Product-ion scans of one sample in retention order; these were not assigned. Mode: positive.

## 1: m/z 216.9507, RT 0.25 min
- STRONG: 84.9598 216.9507
- WEAK: 188.9556 206.9662 102.9702 170.0298 84.0809 132.9658 130.0862 198.9395 160.9608 200.0229 56.9653 142.0348 189.9564 190.0017 70.0655 172.0272 188.0403 114.9552 207.9677 173.0924

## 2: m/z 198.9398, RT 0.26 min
- STRONG: 84.9598
- MEDIUM: 110.0713 102.9703
- WEAK: 152.0819 156.0769 70.0654 158.0299 176.0403 129.1022 188.9557 72.0811 120.9809 84.0809 56.9653 176.9382 132.9659 130.0351 160.9605 143.9968 190.0393 136.0616 112.0757

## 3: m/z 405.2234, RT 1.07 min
- STRONG: 405.2250
- WEAK: 178.0733 180.0871 166.0722 176.0707 299.1251 363.2127 341.1351 70.0654 57.0704 145.0654 86.0966 97.0289

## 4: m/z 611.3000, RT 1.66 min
- STRONG: 421.2193
- MEDIUM: 213.0733 422.2240
- WEAK: 355.0708 206.0860 464.8651 419.8914 213.1236 91.0573 318.0415 276.1110

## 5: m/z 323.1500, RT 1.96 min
- STRONG: 131.0526 193.1085
- WEAK: 83.0493 194.1120 74.9902 132.0560 122.0712 323.1524 296.1970 55.0547 181.0974 103.0579 175.0980 84.0810 70.0654 269.1902 86.0966 72.0812 110.0714 279.1702 75.0268 116.0707

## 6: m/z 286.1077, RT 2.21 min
- STRONG: 286.1080
- WEAK: 125.0210 224.1080 81.0701 269.1901 195.1033 243.0881 56.9653 84.0809 184.0766 105.0702 183.0288 145.1014 107.0858 165.0187 93.0701 159.1175 131.0856 133.1009 121.1011 233.1173 157.1013

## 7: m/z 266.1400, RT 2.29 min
- STRONG: 234.1102
- WEAK: 235.1136 248.1256 203.1063 81.0702 249.1104 93.0700 95.0856 120.0813 56.9660 105.0699 195.1141 107.0866 119.0865 133.1020 157.1020 207.1015 231.1020 189.0922 145.1018 83.0865 177.1030

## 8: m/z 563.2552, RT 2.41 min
- STRONG: 347.1581
- MEDIUM: 348.1613
- WEAK: 204.0631 222.0742 148.0730 89.0599 133.0857 86.0964 70.0655 72.0812 156.0767 110.0713 205.0669

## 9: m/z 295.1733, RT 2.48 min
- STRONG: 149.0962
- MEDIUM: 74.0240 278.1744
- WEAK: 205.1589 249.1641 189.1274 241.1432 277.1418 105.0697 81.0701 93.0700 119.0854 145.1014 126.0914 95.0854 250.1674 213.1636 84.0809 157.1011 209.1329 107.0853 121.1012

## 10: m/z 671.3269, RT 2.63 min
- STRONG: 347.1581
- MEDIUM: 348.1612
- WEAK: 204.0633 148.0734 182.0810

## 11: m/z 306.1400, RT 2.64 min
- STRONG: 164.0708 306.1365 201.0944 288.1261
- MEDIUM: 146.0271 228.1055 180.1021 124.0758 182.0815 95.0856 242.1210 166.0864 172.0428 136.0757 87.0264
- WEAK: 138.0913 260.1313 184.0971 181.1054 289.1286 202.0977 158.0272

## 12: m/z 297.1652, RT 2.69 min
- STRONG: 297.1658
- WEAK: 261.1475 95.0855 107.0492 279.1574 81.0701 279.2102 107.0856 251.1816 121.1012 131.0856 93.0699 243.1376 119.0857 215.1432 145.1016 109.1013 157.1015 121.0652 105.0699 173.1322 133.1010

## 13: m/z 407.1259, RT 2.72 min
- STRONG: 202.0838 325.1519
- MEDIUM: 345.1806 146.0575
- WEAK: 326.1551 220.0968 203.0872 264.0863 126.0913 180.1021 95.0856 140.0682 281.1628 83.0859 335.2376 105.0695 81.0699 133.1013 119.0854 55.0547 70.0655 159.1167

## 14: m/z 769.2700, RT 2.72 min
- STRONG: 180.1019 303.1694
- WEAK: 304.1729 305.1850 181.1061 202.0841 124.0752 327.1665 126.0916 166.0860 89.0598 325.1531 224.0658 196.0969 500.2229 258.1315 326.1545 729.9417 243.1483

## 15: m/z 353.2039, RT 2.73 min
- STRONG: 196.0968
- WEAK: 126.0913 197.1001 170.1176 291.1696 83.0857 335.1934 166.0863 138.0913 134.0963 184.0968 150.0913 136.0757 164.0705 95.0856 55.0548 289.2156 271.2054 309.1804 81.0701 253.1957 210.1122

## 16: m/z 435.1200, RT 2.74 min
- STRONG: 273.0755
- MEDIUM: 299.1999 271.2054 153.0183 274.0787
- WEAK: 147.0441 253.1950 300.2032 287.2002 317.2115 180.1021 229.1953 241.1952 95.0856 301.2142 272.2090 107.0855 274.1075 145.1015 381.1732 121.1013 147.1165

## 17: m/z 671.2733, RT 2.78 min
- STRONG: 343.1654
- MEDIUM: 344.1700 359.1581
- WEAK: 331.1629 466.2343 180.1021 361.1731 332.1655 671.2734 467.2388 204.0634 362.1774 164.0707 301.1541 336.1425 126.0911 184.0968 182.0807 166.0863 450.2372 345.1771 70.0655

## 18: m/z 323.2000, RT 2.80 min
- STRONG: 168.1019 108.0808 180.1019
- MEDIUM: 166.0863 305.1851
- WEAK: 169.1055 138.0913 245.1648 156.1020 181.1052 150.0912 109.0842 95.0855 124.0757 197.1003 306.1886 126.0913 196.0967 167.0907 165.0910 83.0857 136.0755

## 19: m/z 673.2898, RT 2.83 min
- STRONG: 344.1729
- MEDIUM: 343.1653 345.1765
- WEAK: 673.2903 361.1731 285.1591 271.1437 180.1022 469.2567 83.0856 126.0913 548.2053 325.1548 55.0547 164.0710 204.0632 326.1609 132.0807 303.1692 381.1115 286.1631 468.2477

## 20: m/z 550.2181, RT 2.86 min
- STRONG: 343.1653
- MEDIUM: 344.1688 182.0812 164.0706
- WEAK: 468.2484 180.1020 126.0911 359.1588 469.2533 136.0756 83.0856 550.2201 55.0547 70.0654 484.2434 183.0847 86.0966 244.0631 165.0742 72.0811 84.0808 166.0860

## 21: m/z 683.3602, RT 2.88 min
- STRONG: 361.1736
- MEDIUM: 204.0632 362.1769
- WEAK: 182.0811 345.1787 164.0707 327.1675 148.0733 205.0668 180.1018 202.0838 346.1823

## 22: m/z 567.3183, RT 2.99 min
- STRONG: 345.1811 567.3171 442.2336
- MEDIUM: 166.0863 470.2650 180.1019 346.1844
- WEAK: 443.2369 126.0914 98.0601 83.0856 471.2684 275.1393 55.0547 178.0862 344.1722 285.1584 327.1697 108.0806 152.0706 181.1050 124.0757

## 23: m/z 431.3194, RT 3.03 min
- STRONG: 109.1012 180.1017 81.0701 413.3079 95.0856 395.2968 159.1169 107.0855 251.1794 145.1012 133.1011 269.1894 93.0699
- MEDIUM: 157.1010 99.0804 121.1012 119.0855 97.0647 139.0753 147.1171 171.1164 199.1479

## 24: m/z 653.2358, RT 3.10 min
- STRONG: 343.1629 333.0625
- MEDIUM: 344.1662
- WEAK: 334.0654 180.1019 315.1665 297.1566 321.1808 168.1019 325.1529 303.1690 150.0914

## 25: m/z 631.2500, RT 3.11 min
- STRONG: 311.0800
- MEDIUM: 156.0769 156.0114
- WEAK: 312.0829 245.1030 108.0443 218.0229 180.1018 92.0494 321.1756 168.1016 343.1648 303.1689 181.0494 157.0145 155.0687

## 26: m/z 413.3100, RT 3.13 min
- STRONG: 413.3047 109.1012 177.0545 81.0700 395.2945 251.1795 95.0856 189.1120
- MEDIUM: 269.1895 180.1017 297.1837 121.1012 107.0854 178.0577 277.2165 333.1508 125.0961 272.1277 145.1014 83.0857 157.1011 315.1951

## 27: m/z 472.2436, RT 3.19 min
- STRONG: 180.1018
- MEDIUM: 303.1696 347.1602
- WEAK: 181.1053 124.0756 168.0655 348.1634 304.1728 472.2434 166.0862 346.1469

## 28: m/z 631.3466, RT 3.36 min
- STRONG: 327.1676
- MEDIUM: 328.1709 202.0838
- WEAK: 180.1019 203.0878 147.0657

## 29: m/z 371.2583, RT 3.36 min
- STRONG: 353.2476 371.2552
- MEDIUM: 354.2523 335.2371 95.0855 157.1013 159.1169 211.1484 81.0701 145.1012
- WEAK: 107.0855 197.1324 93.0699 183.1169 133.1013 147.1168 121.1012 105.0699 119.0855 171.1170 225.1642 185.1325

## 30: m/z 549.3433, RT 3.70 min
- STRONG: 300.1825
- MEDIUM: 299.1750 549.3433 301.1860
- WEAK: 425.2669 424.2591 227.1545 426.2719 285.1595 126.0915 241.1702 257.1647

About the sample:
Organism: Rattus norvegicus
MS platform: Q Exactive
Preparation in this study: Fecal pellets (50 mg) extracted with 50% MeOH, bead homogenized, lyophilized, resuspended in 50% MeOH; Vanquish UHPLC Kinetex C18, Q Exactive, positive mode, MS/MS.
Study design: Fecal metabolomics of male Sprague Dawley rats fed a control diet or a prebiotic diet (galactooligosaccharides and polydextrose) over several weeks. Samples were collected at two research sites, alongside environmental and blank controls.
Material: feces
Data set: ONR RatStudy
